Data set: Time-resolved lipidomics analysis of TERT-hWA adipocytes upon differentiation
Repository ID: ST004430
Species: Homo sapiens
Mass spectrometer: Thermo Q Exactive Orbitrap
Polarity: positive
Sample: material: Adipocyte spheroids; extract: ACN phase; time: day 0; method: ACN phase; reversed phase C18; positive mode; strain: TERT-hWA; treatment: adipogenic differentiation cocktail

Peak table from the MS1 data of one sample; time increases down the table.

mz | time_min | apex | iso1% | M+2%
822.5223 | 10.04 | 1.1e5 | 48 | -
848.5384 | 10.04 | 1.0e5 | 54 | -
788.5150 | 10.04 | 6.2e4 | - | -
517.4257 | 10.04 | 4.6e4 | - | -
276.1809 | 10.04 | 4.3e4 | - | -
366.2639 | 10.04 | 4.2e4 | - | -
740.5230 | 10.09 | 1.6e5 | 57 | -
792.5531 | 10.09 | 1.3e5 | - | -
906.6070 | 10.09 | 1.1e5 | - | -
283.1902 | 10.09 | 4.3e4 | - | -
450.3212 | 10.09 | 4.0e4 | - | -
470.2457 | 10.09 | 3.1e4 | - | -
776.5440 | 10.14 | 6.0e4 | - | -
380.2799 | 10.14 | 5.3e4 | - | -
271.2270 | 10.14 | 3.7e4 | - | -
998.2890 | 10.18 | 1.3e5 | 92 | 94
896.7975 | 10.18 | 4.4e4 | - | -
286.2016 | 10.23 | 4.9e4 | - | -
708.8198 | 10.23 | 4.8e4 | - | -
271.1532 | 10.23 | 3.6e4 | - | -
698.7909 | 10.23 | 3.5e4 | - | -
690.5062 | 10.27 | 5.6e4 | - | -
736.5291 | 10.27 | 5.1e4 | - | -
310.2228 | 10.27 | 4.5e4 | - | -
325.1626 | 10.27 | 4.3e4 | - | -
716.5235 | 10.32 | 1.4e5 | 39 | -
774.5438 | 10.32 | 7.2e4 | - | -
499.9048 | 10.32 | 5.2e4 | - | -
251.1270 | 10.32 | 4.5e4 | - | -
300.1809 | 10.32 | 4.4e4 | - | -
328.2479 | 10.32 | 4.3e4 | - | -
295.1519 | 10.32 | 4.1e4 | - | -
882.6045 | 10.36 | 8.0e4 | - | -
553.4225 | 10.36 | 6.8e4 | - | -
285.1311 | 10.36 | 5.0e4 | - | -
414.3127 | 10.36 | 4.6e4 | - | -
306.1914 | 10.36 | 4.3e4 | - | -
352.2477 | 10.36 | 3.4e4 | - | -
832.5848 | 10.41 | 1.5e5 | 48 | -
685.5515 | 10.41 | 1.5e5 | - | -
